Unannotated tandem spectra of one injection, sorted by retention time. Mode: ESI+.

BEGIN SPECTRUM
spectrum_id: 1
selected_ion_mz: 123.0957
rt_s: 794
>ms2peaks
93.054 | 217
105.952 | 203
106.064 | 556
107.072 | 1000
123.098 | 696
END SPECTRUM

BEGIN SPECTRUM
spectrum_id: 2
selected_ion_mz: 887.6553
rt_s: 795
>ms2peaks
175.132 | 38
209.154 | 33
227.154 | 33
376.214 | 44
520.368 | 78
534.305 | 28
552.293 | 28
565.574 | 30
645.397 | 49
663.410 | 105
775.526 | 110
776.521 | 59
885.100 | 30
887.657 | 1000
END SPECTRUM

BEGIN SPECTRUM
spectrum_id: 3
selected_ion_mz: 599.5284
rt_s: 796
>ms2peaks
191.088 | 80
329.298 | 91
331.310 | 249
344.314 | 92
356.312 | 103
357.324 | 112
359.344 | 143
383.337 | 145
397.347 | 96
423.380 | 163
441.414 | 146
569.539 | 88
578.543 | 197
580.555 | 95
582.553 | 96
596.560 | 282
597.594 | 238
599.530 | 1000
END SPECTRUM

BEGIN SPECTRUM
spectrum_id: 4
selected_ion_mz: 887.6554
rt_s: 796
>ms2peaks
376.180 | 70
392.250 | 61
645.402 | 41
775.522 | 170
776.538 | 101
777.581 | 45
884.165 | 63
884.656 | 56
887.654 | 1000
END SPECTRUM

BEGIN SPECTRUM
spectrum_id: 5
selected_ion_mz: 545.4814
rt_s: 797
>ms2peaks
306.301 | 79
307.297 | 96
317.307 | 76
332.304 | 101
355.313 | 92
356.314 | 94
359.342 | 79
367.296 | 76
369.320 | 66
423.379 | 80
435.371 | 85
476.421 | 113
499.499 | 85
525.518 | 369
526.519 | 79
527.529 | 105
543.524 | 598
545.485 | 1000
END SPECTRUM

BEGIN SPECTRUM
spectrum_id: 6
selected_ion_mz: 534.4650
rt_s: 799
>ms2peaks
95.059 | 63
131.091 | 52
171.120 | 51
197.136 | 46
214.158 | 46
320.299 | 238
321.299 | 84
332.318 | 47
343.317 | 48
369.345 | 49
385.357 | 47
395.347 | 52
463.400 | 88
464.413 | 47
531.473 | 179
532.354 | 79
532.471 | 226
534.470 | 1000
END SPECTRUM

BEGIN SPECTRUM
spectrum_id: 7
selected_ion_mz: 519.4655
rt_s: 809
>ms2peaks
131.085 | 79
145.103 | 73
146.085 | 48
146.109 | 53
149.134 | 63
305.301 | 77
329.300 | 55
330.303 | 75
331.304 | 79
369.328 | 130
385.353 | 50
425.396 | 60
437.379 | 68
451.410 | 81
452.409 | 72
491.451 | 53
517.374 | 145
519.467 | 1000
END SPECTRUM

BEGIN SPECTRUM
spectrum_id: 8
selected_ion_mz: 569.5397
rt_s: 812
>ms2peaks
303.278 | 47
331.312 | 55
332.328 | 41
344.355 | 58
401.393 | 42
444.395 | 64
455.431 | 130
469.458 | 55
471.428 | 59
472.428 | 52
473.441 | 47
550.477 | 57
551.531 | 286
551.655 | 46
552.528 | 128
553.546 | 145
554.568 | 83
569.543 | 1000
END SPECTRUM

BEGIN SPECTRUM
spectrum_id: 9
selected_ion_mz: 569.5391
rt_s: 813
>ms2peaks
107.063 | 46
152.111 | 43
240.290 | 71
305.297 | 77
317.290 | 46
330.305 | 58
331.312 | 81
332.278 | 43
443.401 | 46
455.432 | 65
471.429 | 90
551.531 | 359
552.529 | 177
553.540 | 159
554.549 | 82
566.578 | 71
567.490 | 46
569.539 | 1000
END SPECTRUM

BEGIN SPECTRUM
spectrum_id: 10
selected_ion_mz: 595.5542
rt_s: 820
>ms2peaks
331.306 | 72
332.309 | 39
344.315 | 40
371.331 | 56
401.394 | 50
467.435 | 43
469.453 | 44
481.454 | 40
483.471 | 85
484.471 | 48
495.466 | 39
497.446 | 91
498.452 | 45
577.546 | 54
579.560 | 1000
580.563 | 471
581.561 | 80
595.555 | 781
END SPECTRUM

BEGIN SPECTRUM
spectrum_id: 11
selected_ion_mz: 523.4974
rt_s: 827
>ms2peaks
303.281 | 50
314.269 | 61
317.288 | 72
327.275 | 65
331.320 | 104
345.326 | 81
355.305 | 92
385.367 | 80
411.371 | 90
495.454 | 49
501.004 | 79
520.461 | 81
523.499 | 1000
END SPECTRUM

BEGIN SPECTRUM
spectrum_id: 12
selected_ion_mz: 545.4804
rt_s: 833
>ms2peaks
188.134 | 53
302.274 | 74
317.292 | 102
355.312 | 98
356.315 | 52
359.348 | 80
381.335 | 55
394.399 | 57
395.336 | 71
463.409 | 78
464.406 | 60
476.408 | 75
478.413 | 64
525.501 | 68
526.509 | 113
531.459 | 56
543.525 | 89
545.481 | 1000
END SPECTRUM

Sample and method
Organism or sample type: Tunicata
MS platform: Bruker Maxis qTOF
Study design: Extracts of South African tunicates were profiled by LC-MS/MS for molecular networking. The runs are individual collected specimens with no designed comparison.
Preparation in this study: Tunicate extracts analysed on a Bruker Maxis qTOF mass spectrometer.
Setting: South Africa marine collection
Method: Bruker Maxis qTOF
Material: tunicate extract
Dataset: South African Tunicate Collection
Keywords: Tunicates
